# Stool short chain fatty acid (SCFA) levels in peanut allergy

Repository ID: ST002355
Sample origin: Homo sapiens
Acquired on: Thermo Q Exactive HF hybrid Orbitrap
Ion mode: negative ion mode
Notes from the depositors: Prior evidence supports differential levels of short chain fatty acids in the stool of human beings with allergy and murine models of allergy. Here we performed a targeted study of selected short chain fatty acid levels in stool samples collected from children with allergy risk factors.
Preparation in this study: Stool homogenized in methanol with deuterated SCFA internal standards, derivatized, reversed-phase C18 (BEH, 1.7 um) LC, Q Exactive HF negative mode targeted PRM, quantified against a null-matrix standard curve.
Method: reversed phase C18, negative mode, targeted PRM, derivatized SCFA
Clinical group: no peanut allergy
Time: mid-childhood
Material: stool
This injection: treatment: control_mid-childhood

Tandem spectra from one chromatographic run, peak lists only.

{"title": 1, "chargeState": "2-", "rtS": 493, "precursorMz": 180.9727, "masses": [136.9827,112.9846,92.9927,180.9730,83.0240,92.9191,136.9090], "heights": [1.000,0.642,0.351,0.234,0.068,0.039,0.022]}

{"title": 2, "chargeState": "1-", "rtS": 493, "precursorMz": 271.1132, "masses": [225.1079,137.0348,88.9626,66.0875], "heights": [1.000,0.143,0.123,0.109]}

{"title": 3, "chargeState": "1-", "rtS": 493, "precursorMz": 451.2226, "masses": [225.1075,55.8421,146.8463,152.7155,56.7127], "heights": [1.000,0.170,0.167,0.158,0.157]}

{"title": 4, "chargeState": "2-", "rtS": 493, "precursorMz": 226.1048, "masses": [138.0387,137.0348,183.1046,153.0495,152.0457,208.1006,182.1016,153.0612,152.0574,123.0276,151.0226,179.1101,173.0154,122.0240,100.9532,179.0283,80.5043,108.0399], "heights": [1.000,0.731,0.713,0.541,0.319,0.127,0.099,0.075,0.053,0.051,0.049,0.048,0.042,0.037,0.034,0.034,0.032,0.031]}

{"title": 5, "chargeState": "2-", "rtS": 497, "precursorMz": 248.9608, "masses": [112.9846,180.9106,180.9727,65.3463,99.5407,56.8277,124.3726], "heights": [1.000,0.033,0.032,0.029,0.025,0.024,0.022]}

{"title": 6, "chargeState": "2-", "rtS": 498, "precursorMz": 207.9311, "masses": [103.9193,87.9243,179.9359,123.9454,104.9269,105.9348,106.9425,118.9424,88.9320,216.9374,150.2065,105.3753,55.7205,59.6027,80.1500,61.9874,66.6165,51.1448], "heights": [1.000,0.786,0.290,0.186,0.140,0.107,0.100,0.061,0.056,0.044,0.042,0.040,0.036,0.036,0.035,0.035,0.035,0.034]}

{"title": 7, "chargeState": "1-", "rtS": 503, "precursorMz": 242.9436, "masses": [174.9553,146.9603,118.9651], "heights": [1.000,0.593,0.041]}

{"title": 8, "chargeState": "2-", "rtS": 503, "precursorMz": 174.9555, "masses": [146.9604,118.9653,174.9556], "heights": [1.000,0.186,0.102]}

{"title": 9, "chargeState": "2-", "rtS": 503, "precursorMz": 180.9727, "masses": [136.9828,112.9846,92.9927,180.9729,83.0239,92.9189,57.0956], "heights": [1.000,0.665,0.368,0.223,0.132,0.030,0.022]}

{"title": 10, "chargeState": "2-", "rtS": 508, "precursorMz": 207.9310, "masses": [103.9191,87.9243,179.9354,123.9451,104.9268,105.9344,118.9426,106.9424,88.9320,154.0399,54.7646,68.1133,226.6234,51.5765], "heights": [1.000,0.803,0.205,0.143,0.107,0.104,0.090,0.082,0.060,0.041,0.039,0.038,0.036,0.034]}

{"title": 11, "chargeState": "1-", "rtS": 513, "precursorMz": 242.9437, "masses": [174.9555,146.9604,118.9652], "heights": [1.000,0.659,0.051]}

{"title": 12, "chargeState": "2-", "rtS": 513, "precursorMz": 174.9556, "masses": [146.9603,118.9653,174.9556], "heights": [1.000,0.193,0.111]}

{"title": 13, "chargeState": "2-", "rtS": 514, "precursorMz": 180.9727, "masses": [136.9827,112.9846,92.9927,180.9731,83.0237,92.9188,112.9213,57.0959], "heights": [1.000,0.719,0.347,0.240,0.103,0.034,0.024,0.023]}

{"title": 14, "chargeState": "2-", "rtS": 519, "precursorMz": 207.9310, "masses": [103.9192,87.9242,179.9361,123.9453,105.9347,104.9269,106.9431,118.9426,88.9321,93.2560,127.0710,101.1259,90.9931,108.4919,104.2471,166.8467], "heights": [1.000,0.828,0.225,0.179,0.116,0.106,0.081,0.069,0.058,0.043,0.043,0.041,0.039,0.038,0.037,0.036]}

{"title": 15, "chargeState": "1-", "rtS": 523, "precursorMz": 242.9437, "masses": [174.9555,146.9603,118.9651], "heights": [1.000,0.703,0.059]}

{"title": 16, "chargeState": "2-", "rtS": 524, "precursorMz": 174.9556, "masses": [146.9603,118.9653,174.9555], "heights": [1.000,0.188,0.105]}

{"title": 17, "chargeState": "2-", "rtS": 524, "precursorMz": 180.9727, "masses": [136.9827,112.9846,92.9927,180.9731,83.0240,92.9190,136.9088,57.0949], "heights": [1.000,0.666,0.342,0.240,0.118,0.034,0.030,0.025]}

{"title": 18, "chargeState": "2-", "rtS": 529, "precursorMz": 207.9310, "masses": [103.9192,87.9242,179.9352,123.9453,105.9349,104.9269,88.9319,106.9423,118.9435,145.9305,119.9962,140.3175,95.2415,78.0644,50.0107,67.0158,88.1625,57.9979], "heights": [1.000,0.812,0.263,0.147,0.127,0.106,0.067,0.059,0.051,0.046,0.042,0.041,0.039,0.039,0.038,0.037,0.037,0.036]}

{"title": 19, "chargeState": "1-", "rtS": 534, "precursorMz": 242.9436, "masses": [174.9555,146.9604,118.9653], "heights": [1.000,0.651,0.044]}

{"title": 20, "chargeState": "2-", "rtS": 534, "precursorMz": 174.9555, "masses": [146.9603,118.9652,174.9555], "heights": [1.000,0.208,0.105]}

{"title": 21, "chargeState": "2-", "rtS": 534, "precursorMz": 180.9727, "masses": [136.9828,112.9846,92.9927,180.9730,83.0240,92.9188,136.9089], "heights": [1.000,0.634,0.316,0.209,0.094,0.033,0.021]}

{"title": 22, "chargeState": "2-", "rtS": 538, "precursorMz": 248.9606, "masses": [112.9845,104.2373,180.9713,66.4905,65.3485,138.1168,50.8434,72.2018,51.4178], "heights": [1.000,0.031,0.030,0.026,0.024,0.022,0.022,0.022,0.021]}

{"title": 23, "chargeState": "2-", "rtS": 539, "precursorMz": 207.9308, "masses": [103.9193,87.9242,179.9362,123.9452,104.9269,105.9347,106.9427,108.4095,140.5549,96.4061,141.3727,72.0956], "heights": [1.000,0.791,0.243,0.146,0.137,0.118,0.060,0.045,0.045,0.044,0.039,0.037]}

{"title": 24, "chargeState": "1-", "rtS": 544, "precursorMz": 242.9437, "masses": [174.9555,146.9604,118.9650], "heights": [1.000,0.773,0.055]}

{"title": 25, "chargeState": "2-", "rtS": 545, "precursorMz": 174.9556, "masses": [146.9604,118.9653,174.9554], "heights": [1.000,0.215,0.106]}

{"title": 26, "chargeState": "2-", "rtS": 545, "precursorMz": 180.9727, "masses": [136.9827,112.9846,92.9927,180.9729,83.0239,92.9192], "heights": [1.000,0.624,0.344,0.233,0.099,0.021]}

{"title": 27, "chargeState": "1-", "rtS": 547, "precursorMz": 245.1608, "masses": [245.1607,137.0348,138.0417,153.0523,202.1542,201.1482,107.0364], "heights": [1.000,0.438,0.042,0.036,0.034,0.018,0.017]}

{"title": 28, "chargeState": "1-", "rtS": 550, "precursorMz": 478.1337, "masses": [415.1382,61.9872,178.0252,122.0240,152.0466,262.0847,150.0194,142.9613,106.9888], "heights": [1.000,0.967,0.150,0.110,0.095,0.078,0.055,0.042,0.036]}

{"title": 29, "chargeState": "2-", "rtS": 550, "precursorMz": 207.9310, "masses": [103.9191,87.9242,179.9357,104.9269,123.9455,105.9347,118.9425,106.9423,88.9321,97.0489,218.5262,218.5081,98.6351,223.4984,83.5591,60.1339], "heights": [1.000,0.866,0.221,0.148,0.142,0.096,0.086,0.075,0.057,0.046,0.044,0.044,0.041,0.040,0.037,0.036]}

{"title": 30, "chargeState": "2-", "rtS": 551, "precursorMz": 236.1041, "masses": [236.1041,137.0347,152.0457,193.0981,107.0368,218.0930,57.0811], "heights": [1.000,0.583,0.071,0.069,0.027,0.014,0.012]}

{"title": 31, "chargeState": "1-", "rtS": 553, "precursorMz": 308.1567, "masses": [61.9872], "heights": [1.000]}

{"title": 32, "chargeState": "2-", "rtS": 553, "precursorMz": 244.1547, "masses": [244.1544,137.0348,153.0519,201.1484,138.0412,122.0238,200.1413,154.0694,107.0366,150.0188,178.0252,226.1436,152.0453], "heights": [1.000,0.274,0.111,0.037,0.027,0.022,0.018,0.016,0.014,0.010,0.010,0.007,0.007]}

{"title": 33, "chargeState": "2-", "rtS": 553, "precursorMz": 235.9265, "masses": [103.9191,87.9243,102.9478,146.9374,137.0351,145.9290,88.9318,106.9425,190.9277,101.9397,164.9295,90.9476,105.9351,123.9454,165.6151,207.4068,88.8134,193.0973], "heights": [1.000,0.670,0.431,0.419,0.366,0.214,0.211,0.154,0.138,0.124,0.096,0.071,0.058,0.056,0.050,0.045,0.041,0.040]}

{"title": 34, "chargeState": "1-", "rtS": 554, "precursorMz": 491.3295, "masses": [245.1607,137.0346,153.0517,138.0399,184.9138,117.1392], "heights": [1.000,0.117,0.058,0.025,0.022,0.021]}

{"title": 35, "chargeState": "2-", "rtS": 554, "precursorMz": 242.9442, "masses": [174.9555,146.9604,137.0348,153.0518,200.1416,138.0407,118.9652,122.0241,199.1364,152.0456], "heights": [1.000,0.697,0.481,0.198,0.074,0.057,0.057,0.038,0.029,0.021]}

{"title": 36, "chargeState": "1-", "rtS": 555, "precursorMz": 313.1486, "masses": [245.1609,137.0346,153.0515,202.1532], "heights": [1.000,0.102,0.059,0.023]}

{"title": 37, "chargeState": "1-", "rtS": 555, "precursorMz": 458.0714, "masses": [390.0837,235.9755,205.9785,208.9639,91.0290,103.9192,279.9665,271.9759,90.0342,187.9652,121.1200], "heights": [1.000,0.612,0.170,0.154,0.147,0.120,0.115,0.081,0.075,0.068,0.058]}

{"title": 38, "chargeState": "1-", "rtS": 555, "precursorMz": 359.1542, "masses": [112.9846,68.9945,200.7434,58.1392,292.5360,342.9061,53.8891,57.5607,55.6298], "heights": [1.000,0.465,0.074,0.072,0.070,0.069,0.064,0.055,0.050]}

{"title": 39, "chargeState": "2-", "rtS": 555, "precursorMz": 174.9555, "masses": [146.9603,118.9653,174.9556], "heights": [1.000,0.191,0.105]}

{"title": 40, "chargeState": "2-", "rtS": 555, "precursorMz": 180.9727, "masses": [136.9827,112.9846,92.9927,180.9729,83.0239,92.9188], "heights": [1.000,0.690,0.342,0.229,0.022,0.022]}

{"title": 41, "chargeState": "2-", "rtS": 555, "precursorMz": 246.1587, "masses": [138.0387,137.0347,154.0560,153.0517,203.1582,202.1531,155.0726,139.0457,123.0269,122.0233,154.0694,107.0367,178.0254,227.1479,108.0397], "heights": [1.000,0.870,0.407,0.333,0.233,0.105,0.101,0.093,0.082,0.067,0.055,0.053,0.043,0.043,0.037]}

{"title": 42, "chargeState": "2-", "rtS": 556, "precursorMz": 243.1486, "masses": [243.1481,137.0348,153.0518,200.1423,138.0409,122.0239,199.1355,178.0250,154.0695,150.0192,152.0459,107.0365,196.1465,225.1371], "heights": [1.000,0.257,0.103,0.035,0.022,0.018,0.016,0.013,0.011,0.010,0.009,0.009,0.006,0.006]}

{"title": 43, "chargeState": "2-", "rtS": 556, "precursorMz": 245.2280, "masses": [137.0347,153.0520,202.1544,138.0409,154.0698,201.1482,122.0238,178.0247,107.0363,150.0192,227.1496,226.1429], "heights": [1.000,0.393,0.124,0.092,0.068,0.061,0.060,0.046,0.045,0.040,0.027,0.025]}

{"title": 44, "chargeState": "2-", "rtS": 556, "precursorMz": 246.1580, "masses": [138.0388,137.0348,154.0561,153.0516,203.1580,155.0735,202.1509,139.0443,122.0236,123.0271,108.0396,179.0277,228.1541,151.0223,199.1638], "heights": [1.000,0.927,0.460,0.384,0.210,0.109,0.107,0.094,0.088,0.075,0.065,0.056,0.051,0.046,0.042]}

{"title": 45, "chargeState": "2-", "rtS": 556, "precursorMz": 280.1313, "masses": [244.1543,137.0351,153.0518], "heights": [1.000,0.087,0.041]}

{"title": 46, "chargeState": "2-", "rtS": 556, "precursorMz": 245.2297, "masses": [137.0348,153.0519,202.1547,138.0413,122.0236,154.0697,201.1478,178.0253,150.0188,107.0362,106.0289,227.1496,123.0544], "heights": [1.000,0.385,0.130,0.088,0.070,0.069,0.055,0.034,0.030,0.030,0.027,0.022,0.021]}

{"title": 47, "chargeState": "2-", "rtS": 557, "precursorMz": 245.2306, "masses": [137.0347,153.0519,202.1549,138.0409,154.0691,122.0236,201.1478,150.0184,178.0255,107.0364,227.1503,221.3212], "heights": [1.000,0.456,0.142,0.099,0.060,0.057,0.056,0.039,0.037,0.036,0.034,0.025]}

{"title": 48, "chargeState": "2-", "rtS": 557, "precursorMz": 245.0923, "masses": [137.0347,153.0519,202.1543,138.0409,122.0239,154.0693,201.1471,107.0364,150.0184,178.0251,226.1438,198.1590,227.1507], "heights": [1.000,0.423,0.130,0.096,0.078,0.073,0.072,0.044,0.042,0.032,0.026,0.024,0.022]}

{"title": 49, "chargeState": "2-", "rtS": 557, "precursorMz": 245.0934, "masses": [137.0348,153.0518,202.1541,138.0410,201.1480,122.0239,154.0692,178.0249,107.0365,150.0189,106.0292,155.0756], "heights": [1.000,0.438,0.143,0.093,0.068,0.063,0.048,0.046,0.039,0.034,0.023,0.023]}

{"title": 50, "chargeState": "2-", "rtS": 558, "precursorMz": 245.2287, "masses": [137.0348,153.0519,138.0406,202.1549,122.0238,154.0693,201.1480,150.0186,107.0366,198.1591,56.9504,70.3860,161.0794,103.6532,239.6763], "heights": [1.000,0.409,0.107,0.104,0.069,0.064,0.060,0.048,0.026,0.024,0.023,0.022,0.022,0.022,0.021]}

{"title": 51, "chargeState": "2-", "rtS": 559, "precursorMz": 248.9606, "masses": [112.9846,180.9719,92.4343,180.9121,65.3463], "heights": [1.000,0.027,0.026,0.026,0.023]}

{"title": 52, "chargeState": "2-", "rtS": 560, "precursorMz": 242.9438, "masses": [174.9554,146.9603,118.9654,137.0349], "heights": [1.000,0.661,0.047,0.045]}

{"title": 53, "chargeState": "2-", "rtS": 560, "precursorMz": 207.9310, "masses": [103.9192,87.9242,179.9357,123.9453,105.9348,104.9269,106.9424,88.9323,117.9335,118.9429,145.9298,122.8752,224.5455,85.3210,67.9015,91.1918,65.5760,65.4121], "heights": [1.000,0.741,0.209,0.128,0.123,0.089,0.076,0.071,0.048,0.045,0.045,0.043,0.043,0.040,0.039,0.038,0.038,0.035]}

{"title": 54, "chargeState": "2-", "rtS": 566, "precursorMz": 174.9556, "masses": [146.9603,118.9653,174.9556], "heights": [1.000,0.207,0.101]}

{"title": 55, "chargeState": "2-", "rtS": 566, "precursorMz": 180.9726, "masses": [136.9828,112.9846,92.9927,180.9729,83.0240,57.0963], "heights": [1.000,0.716,0.336,0.222,0.097,0.020]}

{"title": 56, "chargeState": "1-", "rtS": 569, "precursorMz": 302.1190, "masses": [61.9872,121.3673], "heights": [1.000,0.023]}

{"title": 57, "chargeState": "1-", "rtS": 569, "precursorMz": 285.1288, "masses": [239.1234,218.3210,137.0348,152.0454,50.3327,89.2152,57.8331], "heights": [1.000,0.161,0.136,0.115,0.096,0.081,0.078]}

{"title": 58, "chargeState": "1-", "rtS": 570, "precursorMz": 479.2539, "masses": [239.1230,137.0350,152.0458,196.1169,164.0368], "heights": [1.000,0.126,0.092,0.053,0.026]}

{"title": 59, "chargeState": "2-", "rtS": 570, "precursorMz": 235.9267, "masses": [103.9192,87.9242,102.9477,146.9376,88.9319,106.9425,145.9296,190.9270,101.9397,164.9297,90.9477,104.9269,137.0349,123.9452,94.7664,105.9348,80.9606,69.8073], "heights": [1.000,0.551,0.420,0.358,0.166,0.136,0.131,0.112,0.111,0.102,0.069,0.062,0.058,0.053,0.038,0.033,0.032,0.031]}

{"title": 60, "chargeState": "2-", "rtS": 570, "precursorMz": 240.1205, "masses": [138.0385,137.0348,153.0496,197.1201,152.0448,222.1155,196.1162,71.0682,108.0399,193.1244,123.0271,165.0611,106.0286,179.0286,151.0222,122.0235,151.0500,72.0716], "heights": [1.000,0.929,0.618,0.576,0.492,0.109,0.092,0.065,0.064,0.059,0.056,0.056,0.053,0.050,0.049,0.047,0.046,0.038]}

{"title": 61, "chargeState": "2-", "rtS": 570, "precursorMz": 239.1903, "masses": [137.0348,152.0458,196.1167,151.0507,122.0238,221.1119,71.0682,164.0584,107.0364,150.0185,178.0250,192.1212,106.0287,146.0473], "heights": [1.000,0.567,0.364,0.090,0.068,0.048,0.044,0.044,0.044,0.037,0.031,0.024,0.024,0.022]}

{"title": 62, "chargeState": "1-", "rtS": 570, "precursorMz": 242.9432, "masses": [174.9555,146.9603,118.9653], "heights": [1.000,0.704,0.046]}

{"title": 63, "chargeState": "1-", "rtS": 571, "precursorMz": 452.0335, "masses": [384.0460,235.9759,208.9649,279.9655,103.9188,90.0340,179.9859,119.0236,251.9704,140.9374,131.9364,91.0295,256.8093,68.0332,210.9402], "heights": [1.000,0.684,0.133,0.123,0.104,0.103,0.085,0.082,0.080,0.080,0.072,0.069,0.066,0.064,0.064]}

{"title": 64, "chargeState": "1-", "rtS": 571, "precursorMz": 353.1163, "masses": [112.9846,68.9945,307.0984,279.1027,68.9983], "heights": [1.000,0.358,0.148,0.118,0.077]}

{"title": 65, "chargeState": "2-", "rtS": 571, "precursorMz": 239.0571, "masses": [137.0347,152.0457,196.1167,151.0506,122.0235,71.0682,221.1132,150.0191,107.0364,178.0249,164.0587,106.0287,192.1215,92.0256], "heights": [1.000,0.619,0.360,0.082,0.063,0.053,0.045,0.042,0.036,0.036,0.035,0.032,0.026,0.020]}

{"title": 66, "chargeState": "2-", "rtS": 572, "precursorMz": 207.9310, "masses": [103.9192,87.9242,179.9359,104.9268,105.9346,123.9452,118.9426,106.9424,144.1334,107.2702,146.8297,221.4655,88.9321,88.7008,79.0005,51.4114,73.4930,62.2744], "heights": [1.000,0.909,0.224,0.139,0.137,0.100,0.086,0.085,0.054,0.053,0.053,0.051,0.050,0.049,0.048,0.047,0.044,0.043]}

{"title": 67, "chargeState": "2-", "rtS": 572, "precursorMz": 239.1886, "masses": [137.0347,152.0457,196.1169,151.0507,122.0236,107.0363,221.1119,71.0681,178.0251,150.0184,164.0583,106.0286,192.1219,181.1051], "heights": [1.000,0.612,0.363,0.077,0.054,0.052,0.046,0.043,0.042,0.041,0.033,0.033,0.026,0.021]}

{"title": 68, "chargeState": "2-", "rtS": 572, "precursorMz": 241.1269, "masses": [241.1282,139.0398,138.0386,137.0349,198.1225,154.0506,153.0488,152.0445,196.1171,197.1196,223.1180,71.0683,124.0281,180.0300,123.0271,107.0371,152.0242], "heights": [1.000,0.125,0.083,0.079,0.074,0.070,0.043,0.037,0.021,0.014,0.013,0.011,0.008,0.006,0.006,0.006,0.005]}

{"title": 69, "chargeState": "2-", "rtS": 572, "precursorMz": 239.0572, "masses": [137.0347,152.0457,196.1166,151.0506,122.0236,71.0683,221.1114,178.0252,107.0363,150.0190,164.0585,106.0284,146.0479,192.1210,92.0255], "heights": [1.000,0.615,0.348,0.078,0.071,0.057,0.049,0.044,0.044,0.041,0.041,0.036,0.025,0.023,0.022]}

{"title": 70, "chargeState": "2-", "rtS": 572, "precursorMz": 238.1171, "masses": [238.1167,137.0348,152.0458,195.1107,151.0502,122.0234,196.1171,220.1068,107.0367,178.0253,164.0575,166.0708,122.0460,75.3160,85.6102,50.6908,102.9465,115.1454], "heights": [1.000,0.389,0.218,0.108,0.031,0.024,0.021,0.016,0.014,0.013,0.012,0.011,0.010,0.009,0.009,0.009,0.009,0.009]}

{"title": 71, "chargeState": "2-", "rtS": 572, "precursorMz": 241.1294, "masses": [241.1281,139.0397,138.0387,198.1224,154.0506,137.0349,153.0487,152.0447,197.1204,196.1158,223.1168,71.0681,194.1277,123.0271,119.4953,121.0396,253.5306], "heights": [1.000,0.125,0.095,0.086,0.073,0.072,0.042,0.039,0.014,0.013,0.008,0.008,0.007,0.006,0.006,0.005,0.005]}

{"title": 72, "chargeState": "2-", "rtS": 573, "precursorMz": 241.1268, "masses": [241.1281,139.0398,138.0385,137.0348,154.0505,198.1221,153.0491,152.0447,197.1198,223.1170,196.1167,71.0682,188.7453,51.8337,124.0282,122.0232,111.6449,203.9585], "heights": [1.000,0.124,0.086,0.078,0.072,0.070,0.051,0.041,0.019,0.017,0.012,0.010,0.007,0.007,0.007,0.006,0.006,0.006]}

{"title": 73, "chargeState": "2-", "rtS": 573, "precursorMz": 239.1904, "masses": [137.0347,152.0458,196.1167,221.1123,122.0237,151.0501,71.0682,107.0365,164.0583,150.0195,192.1219,106.0289,178.0252,212.2235,185.2285,57.0818,100.0802,54.4585], "heights": [1.000,0.594,0.392,0.075,0.066,0.062,0.049,0.041,0.040,0.038,0.034,0.034,0.030,0.028,0.025,0.025,0.024,0.023]}

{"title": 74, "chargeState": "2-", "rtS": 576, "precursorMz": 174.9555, "masses": [146.9604,118.9652,174.9556], "heights": [1.000,0.207,0.108]}
